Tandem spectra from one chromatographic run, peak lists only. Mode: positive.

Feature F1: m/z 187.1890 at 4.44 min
145.1038 100
103.9641 63
145.9607 62
170.0809 62
116.9527 57
115.9637 55
142.0994 54
147.1121 54
145.9247 50
82.1127 49
170.0161 47
152.0031 45
127.9717 44
128.1113 44
152.9761 43
156.0754 42
155.9685 41
157.1162 41
143.9579 40
146.9287 40
147.1869 17
126.0991 13

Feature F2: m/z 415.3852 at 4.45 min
227.1299 100
146.0425 69
191.0784 64
310.9101 64
266.8865 61
383.0842 61
399.2980 61
261.1541 60
117.0677 57
230.1236 57
248.2399 56
397.2169 56
125.0978 53
413.2510 51
293.9180 47
413.2834 45
317.9207 44
369.0886 41
398.2371 41
207.1011 39
399.1469 38
408.1900 38
351.0529 30
411.1866 25
411.8970 21
385.1120 12
91.8687 10
328.7619 10

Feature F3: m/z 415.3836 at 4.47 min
354.1244 100
324.0205 95
341.2244 95
227.1331 92
152.0473 88
203.0549 87
413.3766 80
293.0796 77
296.1980 70
327.2089 70
346.6564 67
369.9724 65
402.2261 65
279.2328 62
97.1001 57
235.0916 57
378.1852 55
208.9954 53
355.2299 53
374.0637 53
396.2742 47
177.1121 45
397.2214 45
377.2454 43
309.1934 33
412.8832 30
174.9999 25
410.7552 23

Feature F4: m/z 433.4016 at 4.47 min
227.1259 100
415.2314 94
416.2368 62
397.2199 57
245.1366 54
171.0946 40
282.3470 30
431.2482 30
125.0986 28
153.0919 27
431.0511 24
431.2990 24
264.7423 23
417.2457 23
93.0723 22
228.1323 22
265.1342 21
392.2047 21
218.1756 20
398.2731 20
144.8283 20
293.1341 20
392.1062 20
259.1516 19
305.1480 19
352.2061 19
395.2845 19
136.0689 18

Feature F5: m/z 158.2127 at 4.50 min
114.8713 100
77.5442 98

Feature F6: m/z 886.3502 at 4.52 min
875.7562 100
866.7523 93
167.0710 90
190.1250 81
721.1938 81
159.0023 79
868.2468 78
494.3127 76
796.7046 76
829.2983 76
856.3676 74
884.0388 74
884.4864 74
135.0030 72
393.0400 72
281.1308 69
434.9260 69
517.0468 69
541.2221 67
236.1114 64
679.2486 64
760.9777 64
177.0509 62
835.4870 60
884.3332 60
133.0908 59
795.0374 59
600.9850 57

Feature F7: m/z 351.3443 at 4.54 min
189.1581 100
268.1947 93
277.0388 85
303.2145 85
321.1216 85
331.2977 85
238.9050 83
287.0672 83
209.1102 81
299.2361 81
276.9759 80
321.2143 80
271.1388 78
304.8139 74
349.1929 74
173.9877 67
188.2065 67
217.9902 67
245.0366 65
340.0890 63
260.0778 61
308.0498 61
233.1153 54
331.1290 35
271.8995 30
287.7115 26
295.0822 22

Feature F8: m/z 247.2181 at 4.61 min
171.9908 100
245.1586 84
89.8808 82
140.0360 80
232.0774 80
205.9827 72
178.0717 70
120.0814 69
134.9984 67
245.1237 67
212.9866 62
231.0842 52
164.9124 51
227.1297 51
245.0927 49
156.9664 48
206.1055 46
235.1552 46
197.9968 43

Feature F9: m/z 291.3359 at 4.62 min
160.1333 100
161.1346 67
231.1356 42
274.2175 42
272.9142 38
176.9688 36
213.1899 35
273.2200 32
149.0976 31
289.1239 26
289.2153 26
288.2821 24

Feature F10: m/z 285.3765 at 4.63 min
193.9940 100
225.1431 89
193.0529 84
242.1951 84
265.1114 82
129.0907 80
192.1830 80
263.0129 80
227.1720 79
283.2049 77
101.0591 75
192.9589 75
242.9761 75
269.0560 75
269.1278 73
265.2524 71
269.1735 71
269.2076 70
147.1170 68
207.1011 66
236.1208 66
266.2498 62
147.0011 59
228.1327 48
261.9168 45
165.1273 43
241.0754 30
247.8451 20

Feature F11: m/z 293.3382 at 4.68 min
160.1342 100
273.2204 79
291.2332 64
142.1221 43
231.9933 42
102.0901 37
282.9830 37
276.1659 37
183.1019 35
203.0296 35
275.1682 35
94.0675 34
219.1705 34
235.0553 34
251.0574 34
253.9727 34
266.8708 33
143.1048 32
177.0858 32
225.7919 31
236.9046 31
137.9580 29
115.9596 28
253.0381 28
193.0864 27
235.1285 27
184.1022 26
207.1301 25

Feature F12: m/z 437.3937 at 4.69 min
435.2695 100
374.2104 29
310.1568 23
416.2183 23
435.3340 23
269.1380 22
379.9445 21
421.2794 21
181.1175 18
321.0013 18
435.1851 18
385.1870 17
203.0977 15
434.2552 15
98.9956 14
327.1194 14
422.1661 14
396.0766 4

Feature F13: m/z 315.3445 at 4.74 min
285.1152 100
93.0664 98
269.0818 89
313.1594 81
224.1289 77
149.0620 75
313.1207 75
255.9674 70
135.0031 68
151.9245 68
313.2299 66
295.2259 62
296.1942 58
299.8560 53
199.0090 47

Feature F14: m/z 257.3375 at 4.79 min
237.2228 100
203.9091 71
197.9886 68
217.0718 68
239.1415 67
193.1552 49
162.0251 43
117.0892 42
255.1533 38
218.8932 37
171.1414 28

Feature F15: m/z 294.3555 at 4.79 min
160.1362 100
171.1387 90
243.1777 71
171.1075 62
212.9897 60
257.2011 58
277.2146 57
253.2150 54
253.9216 52
212.9578 49
128.0618 48
205.0074 38

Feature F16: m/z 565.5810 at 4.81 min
563.3532 100
371.1501 81
562.9489 76
359.2052 45
408.2387 45
199.1244 43
356.1720 43
265.1829 40
275.9342 39
536.1061 39
177.0565 38
557.7534 38
276.1590 37
397.1621 37
510.1212 37
551.2917 37
272.9641 34
519.8569 34
219.0672 33
245.0495 33
331.9086 33
227.9917 32
332.9753 32
174.0694 32
372.1382 31
497.1624 30
562.2975 29
337.2005 28

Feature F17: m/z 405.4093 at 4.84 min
215.1273 100
216.1306 38
194.0774 32
211.0950 31
388.2193 29
195.9753 27
293.1377 26
385.2180 26
403.1768 26
368.0462 24
246.8690 22
387.2045 22
347.9991 21
297.0070 20
367.2945 19
403.2080 19
297.2231 18
210.8551 18
368.9247 17
201.1230 12
403.2567 11
374.9111 10
361.9599 6

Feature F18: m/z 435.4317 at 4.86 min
268.9257 100
221.1751 96
196.8649 95
425.2132 91
368.1722 89
348.1625 82
362.2628 82
247.1160 80
322.3859 76
433.3059 71
369.3109 69
374.8533 69
417.2576 69
265.1344 67
331.0972 65
376.9791 65
359.2431 62
218.8906 60
286.9701 58
355.2189 55
300.1841 53
347.0087 51
116.0432 49
245.1150 44
157.1239 38
221.1248 35
247.0441 35
433.2231 31

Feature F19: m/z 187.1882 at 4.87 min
105.0526 100
149.9837 100
145.9826 96
159.0930 88
187.1869 85
129.0569 83
155.0680 73
123.0059 65
128.9643 52

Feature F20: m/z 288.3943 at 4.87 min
273.2195 100
144.1016 68
160.1288 60
281.9028 60
273.1846 59
128.9846 58
153.1265 58
240.2454 55
241.2272 55
119.8595 51
261.1867 51
286.1819 49
105.0281 47
205.0020 42
145.9706 36

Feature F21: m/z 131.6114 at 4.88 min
113.9627 100
118.0495 100
98.0929 80
112.9560 70
111.9684 22

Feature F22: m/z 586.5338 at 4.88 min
452.0738 100
199.1217 82
323.8596 82
315.0186 79
188.0978 75
116.9904 74
584.7512 74
234.0770 69
444.6667 64
124.0786 63
287.1522 63
220.8380 61
527.8088 60
584.2508 60
369.2268 58
452.7552 57
584.3773 57
259.0558 56
526.9543 56
553.3450 56
566.3110 56
243.1533 54
133.0592 53
520.1567 53
313.1496 50
325.1142 50
359.0282 50
553.2608 50

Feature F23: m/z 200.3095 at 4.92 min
158.9600 100
157.9981 78
181.1200 78
102.1041 57
181.9914 57
198.1289 48
182.9644 45
110.9076 25
117.1411 25
172.0826 17

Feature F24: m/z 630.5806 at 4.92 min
403.8203 100
627.8610 57
461.6986 56
171.1377 55
177.1254 53
588.1626 53
275.1977 50
359.1789 50
211.1008 49
623.7692 48
288.9250 47
478.9203 45
391.2637 44
267.1665 43
317.2935 43
511.3310 43
540.5800 43
230.0394 42
465.2285 42
421.2750 39
493.0050 39
487.4055 38
391.2047 37
424.2003 37
442.4119 37
559.2300 37
628.4794 37
247.9581 36

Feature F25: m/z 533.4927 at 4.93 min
401.1416 100
530.9631 100
477.2191 89
327.1731 81
189.0513 77
393.2144 74
146.0907 73
136.0759 71
355.0239 71
531.2869 71
519.2764 69
416.9244 68
378.1970 66
124.0874 65
434.3420 65
513.2549 63
228.1329 61
339.2682 61
518.3337 61
335.1612 60
446.2288 60
471.2695 60
401.7955 56
404.7925 56
511.0206 55
339.2133 53
172.1400 52
136.9361 44

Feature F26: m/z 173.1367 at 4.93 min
130.0398 100
158.1207 77
75.0158 58
171.0661 54
128.9891 23
158.1407 12

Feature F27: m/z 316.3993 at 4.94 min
280.2635 100
298.2710 37
281.2734 34
251.2518 27
250.2530 19
77.9654 19
184.0076 16
286.1212 16
275.1383 15
280.2059 15
299.2505 15
225.0509 14
198.1933 14
157.0815 13
265.1150 13
215.1590 13
268.2578 13
107.0751 13
197.1905 12
282.2636 12
267.1405 12
299.2746 12
135.0427 12
292.3207 12
248.2326 11
300.2772 11
136.0760 11
146.0956 11

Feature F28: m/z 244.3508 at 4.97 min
221.1514 100
219.9811 97
198.1372 95
226.2464 93
160.0431 92
185.0752 80
125.1002 72
81.0972 70
223.0938 70
162.1165 68
164.9843 68
171.1233 58
186.1270 57
227.1751 50
221.9836 48

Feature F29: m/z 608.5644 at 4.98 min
510.5663 100
182.0504 97
294.8538 90
377.0639 88
394.9168 86
606.3591 86
195.0988 85
265.1667 83
606.3934 78
515.8630 76
199.1216 75
605.8055 71
195.0654 69
191.1391 66
590.9163 66
245.1804 64
503.1879 64
380.2273 63
223.1265 59
477.2408 59
606.2807 59
155.0753 58
383.9145 58
471.2953 56
516.6044 56
112.9728 54
215.8833 54
552.8018 54

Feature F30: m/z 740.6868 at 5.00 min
738.9268 100
738.4524 92
738.4393 91
737.9337 78
291.2126 72
643.2260 72
447.2171 70
674.3684 68
597.3138 66
681.5234 66
401.1855 64
737.4139 64
675.3682 62
738.1102 62
707.9191 61
696.4192 58
320.9262 55
400.0663 54
686.3787 54
736.8889 54
257.1599 53
293.1071 53
573.2025 53
493.2216 51
608.6595 51
695.5688 51
625.8682 50
684.2274 50

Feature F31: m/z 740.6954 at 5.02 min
738.9456 100
729.9427 94
221.1396 83
600.9960 81
695.4427 80
737.9383 80
738.3731 80
619.3639 77
737.3828 75
740.6910 75
558.8677 72
127.1157 70
474.7489 70
569.1459 70
705.4328 69
708.3849 69
342.1662 67
484.5805 67
157.1039 66
171.1337 66
316.6841 64
453.9456 62
562.9064 62
736.4190 62
458.0034 61
711.6829 59
732.8864 59
354.0160 56

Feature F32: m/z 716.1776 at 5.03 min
261.2316 100
386.1988 93
707.4531 90
361.2257 88
714.6481 88
177.1095 83
547.6862 83
126.1014 81
675.5988 81
713.8557 80
340.1374 78
667.2511 78
396.1278 76
623.2524 76
655.3898 76
712.3732 73
359.0356 71
505.9861 71
458.9322 68
171.1394 66
599.8940 66
639.8743 64
261.1319 63
707.6014 63
409.1237 61
586.2386 61
320.3561 59
405.2290 59

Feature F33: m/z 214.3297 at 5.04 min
90.8930 100
98.9856 98
170.0940 98
126.9452 93
95.9721 89
183.0855 89
171.0868 82
212.1949 82
153.0845 71
174.1324 64
169.0782 62
135.0634 60
193.0032 60
212.2442 53

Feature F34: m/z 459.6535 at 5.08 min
230.2472 100
401.1059 26
309.8274 24
149.0640 21
367.1726 21
231.2518 20
291.0871 20
90.8874 19
338.2393 19
229.8584 19
198.8130 18
410.9169 18
201.1174 16
452.0823 16
212.2299 15
319.2211 15
371.1717 15
415.2645 15
322.9114 14
413.2638 13
441.0696 11
232.2600 11
457.1948 10
145.0776 9
272.1036 9
399.6924 8
398.2655 8
442.9102 7

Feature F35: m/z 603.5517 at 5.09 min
309.1797 100
589.1622 98
340.3027 92
567.3532 92
213.1702 87
171.0921 82
228.0609 77
593.2941 77
373.1294 76
528.1929 76
565.1845 76
463.2350 73
273.1714 71
453.0559 71
157.0691 69
255.0234 69
299.0819 68
388.2469 68
353.2603 66
241.0757 65
458.6511 65
547.1092 65
554.9048 65
526.9908 63
601.2744 63
393.1712 61
547.1790 61
600.3164 61

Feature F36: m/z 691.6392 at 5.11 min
663.4075 100
603.8537 98
539.1241 93
194.1053 89
468.0401 89
429.2524 80
228.1301 73
657.2358 71
680.3505 71
171.1391 68
689.3540 68
572.5363 64
471.2484 62
600.1042 62
263.1005 61
688.0850 61
251.1647 59
427.3005 59
363.2560 57
364.1782 57
368.1572 57
521.3011 57
549.2805 55
111.0796 54
547.2538 54
654.2549 54
548.2690 52
571.1135 52

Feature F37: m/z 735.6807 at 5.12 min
535.3145 100
532.6522 90
615.1327 87
314.6904 85
358.9266 84
420.1000 79
529.2546 79
733.6198 75
367.2262 69
592.8098 69
300.9363 66
466.1349 64
516.7271 64
733.2750 64
227.1214 62
571.2039 62
591.2955 62
189.0570 61
121.9226 59
549.0614 59
592.3013 59
603.3306 57
302.9418 56
360.9387 56
548.8190 56
211.1299 52
699.4319 52
273.0532 51

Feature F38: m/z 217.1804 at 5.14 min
182.8085 100
215.0876 78
204.9964 76
146.9942 73
166.9841 69
90.8856 55

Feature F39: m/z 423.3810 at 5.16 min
171.1376 100
421.2590 77
409.1881 63
413.2555 57
248.0960 53
249.8542 50
405.2610 50
224.1293 49
326.0691 48
366.6960 48
322.1215 47
175.0737 43
380.8562 43
215.1064 42
225.0567 42
365.6945 40
399.7558 40
385.2159 39
321.1650 38
420.2342 38
420.7156 38
355.0201 37
223.1652 34
339.1949 32
419.1987 32
293.2092 30
406.2269 30
408.1824 28

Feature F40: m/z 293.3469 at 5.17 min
233.1735 100
165.0252 84
142.1256 75
226.9503 75
261.0997 75
274.1489 75
285.1224 72
150.8549 71
160.1344 71
101.8730 69
235.8153 67
227.9526 61
239.0777 61
186.9233 59
277.2113 56
245.9599 51
275.1316 49
75.0158 48
280.2246 48
159.8518 16

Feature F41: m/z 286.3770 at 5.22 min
193.9940 100
243.0168 98
239.1548 94
225.1473 88
146.9965 86
165.9391 82
230.2447 82
103.0776 80
272.9906 78
263.8853 70
268.2587 68
148.9887 62
268.0911 62
106.0871 56
226.1448 56
135.0289 52
284.0350 52
284.8639 36
231.2442 30
230.9972 20
269.2719 16

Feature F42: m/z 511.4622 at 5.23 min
171.1354 100
482.7300 98
207.0844 87
177.0330 84
435.9074 82
290.8464 80
508.2990 76
475.3091 75
509.2640 75
250.9661 73
371.2603 73
509.1113 73
291.7939 71
369.0398 71
279.2433 69
509.3763 69
139.0728 67
293.2233 67
308.8862 65
479.0472 65
314.8000 62
445.9898 62
276.0140 60
467.2528 60
470.7908 60
507.2498 58
420.9734 56
281.0284 55

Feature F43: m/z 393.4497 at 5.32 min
335.2974 100
268.2622 48
391.2163 40
354.4250 37
391.2430 35
320.0613 33
297.1036 31
391.7685 30
334.1609 28
290.2399 27
301.1301 27
317.2304 27
336.3104 27
269.2690 26
303.1916 26
96.0874 25
179.0190 25
203.8331 25
227.1577 25
390.7924 25
324.8888 24
353.2123 23
353.1001 22
357.6728 22
311.1568 21
370.0998 21
389.0164 21
247.8114 20

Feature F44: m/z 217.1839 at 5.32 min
181.0642 100
123.0768 96
186.1003 77
112.1203 73
176.9670 64
135.0060 59
146.9799 55

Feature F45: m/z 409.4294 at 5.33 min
273.1555 100
223.0884 85
407.2552 76
350.9497 73
367.1313 71
121.0521 65
171.0977 63
407.1950 61
255.9175 60
352.0465 58
282.8797 55
217.0784 53
263.2397 53
179.0324 47
364.9195 42
300.2985 40
388.2750 39
337.3293 37
185.0838 34
243.9829 34

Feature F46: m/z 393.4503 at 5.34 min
220.1705 100
242.9706 88
361.2983 88
154.9964 86
122.0590 83
206.8927 81
335.3005 78
245.2307 76
262.7523 76
357.8797 75
336.3212 71
362.1953 71
249.0062 70
329.1346 70
326.2566 68
355.2795 68
137.0575 66
293.1723 66
149.0278 64
268.2619 64
298.8312 64
231.8057 61
294.0588 59
302.9282 59
291.2455 58
373.2530 58
290.2345 56
385.9572 54

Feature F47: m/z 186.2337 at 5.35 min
145.9323 100
113.9671 98
142.1188 84
143.9598 81
163.9359 72
149.0569 68
143.9919 63
142.9669 61
143.0312 47

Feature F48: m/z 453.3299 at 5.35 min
386.6572 100
244.0792 97
381.0045 87
120.0492 85
438.2498 83
266.9719 75
419.2199 67
299.1994 62
150.1009 60
278.8678 60
427.2845 58
433.3026 58
241.7717 57
433.2404 57
210.9682 55
297.1584 53
395.1747 53
417.3316 52
393.3059 50
451.2621 50
317.0247 42
375.2547 42
451.3682 40
447.1801 33
420.8553 22
442.2369 10

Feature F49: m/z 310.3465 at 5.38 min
268.2610 100
247.9867 92
187.0542 80
256.0034 74
291.2029 71
300.3707 71
105.0690 70
248.9967 68
290.2495 67
220.9181 65
285.9837 64
288.1211 59
229.9613 58
308.1558 53
262.0431 52
200.1735 50
134.0159 48
271.1496 41
268.0882 32
134.0320 21

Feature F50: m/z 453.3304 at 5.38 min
451.2605 100
451.3512 88
147.0787 64
375.1621 64
273.0600 59
203.9552 58
161.0140 55
430.9282 55
135.0013 54
385.2342 54
392.1938 49
331.0869 48
310.2447 46
327.2672 46
347.9997 45
325.0608 42
231.1698 39
416.2428 36
371.2335 33
326.1882 19

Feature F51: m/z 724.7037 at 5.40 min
437.1923 100
439.2050 36
575.5641 20
303.1234 18
141.1313 17
158.0209 16
414.3046 16
199.1669 15
214.9872 14
688.3815 14
316.9822 14
339.0819 13
438.1932 13
378.9178 13
623.8597 13
310.2342 13
437.0883 13
266.8256 12
669.2790 12
393.2230 12
585.3391 12
626.1431 12
311.2514 11
664.3565 11
704.3881 11
279.9954 11
635.4687 11
688.8688 11

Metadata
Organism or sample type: Homo sapiens
MS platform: maXis
Extract: ethanol-water (1:1)
Method: electrospray ionization (positive), C18 reverse phase, maXis Impact
Material: skin swab
Clinical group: healthy
Dataset: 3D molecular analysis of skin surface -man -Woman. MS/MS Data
